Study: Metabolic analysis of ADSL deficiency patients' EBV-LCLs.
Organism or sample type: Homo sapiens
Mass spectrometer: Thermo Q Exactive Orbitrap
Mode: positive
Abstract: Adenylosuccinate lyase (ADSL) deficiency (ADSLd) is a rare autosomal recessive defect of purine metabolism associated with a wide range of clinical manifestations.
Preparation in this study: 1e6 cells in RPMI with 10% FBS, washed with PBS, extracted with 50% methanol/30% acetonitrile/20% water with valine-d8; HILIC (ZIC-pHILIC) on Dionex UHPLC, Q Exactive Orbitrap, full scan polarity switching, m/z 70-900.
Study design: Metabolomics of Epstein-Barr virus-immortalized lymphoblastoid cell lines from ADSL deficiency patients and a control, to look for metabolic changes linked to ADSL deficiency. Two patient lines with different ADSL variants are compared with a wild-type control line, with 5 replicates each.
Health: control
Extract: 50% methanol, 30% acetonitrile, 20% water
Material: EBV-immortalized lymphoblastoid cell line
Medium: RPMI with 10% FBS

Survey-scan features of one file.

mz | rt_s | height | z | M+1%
191.093 | 372 | 1.6e5 | - | -
219.019 | 372 | 1.3e5 | - | -
338.161 | 372 | 1.1e5 | - | -
246.133 | 372 | 9.6e4 | - | -
89.079 | 372 | 9.1e4 | - | -
194.102 | 373 | 7.2e5 | - | -
116.105 | 373 | 3.7e5 | - | -
257.186 | 373 | 1.7e5 | - | -
240.171 | 373 | 1.4e5 | - | -
198.185 | 373 | 1.2e5 | - | -
221.138 | 373 | 1.1e5 | - | -
199.181 | 373 | 1.1e5 | - | -
210.113 | 373 | 1.0e5 | - | -
349.994 | 373 | 9.1e4 | - | -
147.076 | 373 | 9.0e4 | - | -
185.165 | 376 | 5.9e5 | - | -
273.167 | 376 | 2.8e5 | - | -
168.123 | 376 | 1.3e5 | - | -
156.138 | 376 | 1.3e5 | - | -
181.008 | 376 | 1.3e5 | - | -
131.162 | 376 | 1.2e5 | - | -
190.050 | 376 | 1.1e5 | - | -
170.129 | 376 | 1.0e5 | - | -
112.076 | 376 | 9.7e4 | - | -
215.125 | 377 | 2.8e5 | - | -
212.106 | 377 | 1.8e5 | - | -
101.060 | 377 | 1.3e5 | - | -
116.063 | 378 | 8.5e5 | - | -
116.056 | 378 | 7.3e5 | - | -
82.945 | 378 | 1.4e5 | - | -
277.949 | 378 | 1.2e5 | - | -
253.970 | 380 | 2.0e5 | - | -
138.055 | 380 | 9.1e4 | - | -
212.100 | 381 | 2.3e5 | - | -
444.068 | 382 | 5.5e5 | - | -
98.060 | 382 | 1.3e5 | - | -
201.061 | 382 | 8.3e4 | - | -
255.967 | 384 | 9.4e4 | - | -
354.202 | 385 | 8.2e5 | 1 | 25
333.056 | 385 | 3.7e5 | - | -
192.074 | 385 | 3.7e5 | - | -
116.094 | 385 | 3.3e5 | - | -
446.065 | 385 | 2.1e5 | - | -
118.071 | 385 | 2.1e5 | - | -
297.079 | 385 | 2.0e5 | - | -
217.993 | 385 | 2.0e5 | - | -
275.097 | 385 | 1.8e5 | - | -
80.948 | 386 | 3.4e5 | - | -
442.071 | 387 | 4.9e5 | - | -
193.095 | 387 | 2.6e5 | - | -
254.119 | 387 | 1.1e5 | - | -
311.074 | 389 | 2.3e5 | - | -
368.166 | 389 | 2.1e5 | - | -
157.094 | 389 | 1.4e5 | - | -
117.061 | 389 | 1.3e5 | - | -
481.114 | 389 | 9.2e4 | - | -
498.280 | 390 | 4.5e5 | - | -
136.022 | 390 | 3.3e5 | - | -
171.109 | 390 | 1.3e5 | - | -
91.980 | 390 | 1.1e5 | - | -
120.102 | 390 | 1.0e5 | - | -
253.116 | 391 | 7.7e5 | - | -
222.170 | 391 | 1.3e5 | - | -
171.117 | 391 | 1.1e5 | - | -
309.148 | 392 | 7.8e5 | - | -
98.060 | 392 | 2.9e5 | - | -
115.768 | 392 | 2.1e5 | - | -
83.062 | 394 | 1.3e5 | - | -
154.026 | 394 | 1.3e5 | - | -
81.045 | 395 | 9.2e5 | - | -
86.096 | 395 | 5.2e5 | - | -
156.102 | 395 | 3.3e5 | - | -
407.099 | 395 | 1.0e5 | - | -
328.162 | 396 | 8.5e5 | - | -
84.064 | 396 | 4.6e5 | - | -
117.077 | 397 | 7.6e5 | - | -
329.154 | 397 | 3.4e5 | - | -
198.089 | 397 | 2.4e5 | - | -
496.420 | 397 | 2.1e5 | - | -
157.101 | 397 | 1.1e5 | - | -
760.583 | 397 | 9.1e4 | - | -
201.061 | 397 | 8.9e4 | - | -
195.088 | 399 | 3.2e5 | - | -
212.105 | 399 | 2.7e5 | - | -
215.125 | 400 | 3.0e5 | - | -
198.124 | 400 | 1.1e5 | - | -
116.035 | 401 | 9.3e5 | - | -
116.055 | 401 | 8.9e5 | - | -
213.123 | 401 | 1.5e5 | - | -
116.087 | 402 | 7.0e5 | - | -
212.085 | 402 | 3.1e5 | - | -
196.080 | 402 | 2.4e5 | - | -
148.087 | 404 | 2.8e5 | - | -
80.049 | 404 | 2.0e5 | - | -
212.081 | 404 | 1.6e5 | - | -
255.967 | 404 | 1.5e5 | - | -
160.108 | 404 | 1.3e5 | - | -
205.144 | 405 | 2.5e5 | - | -
275.952 | 405 | 1.9e5 | - | -
306.081 | 405 | 1.9e5 | - | -
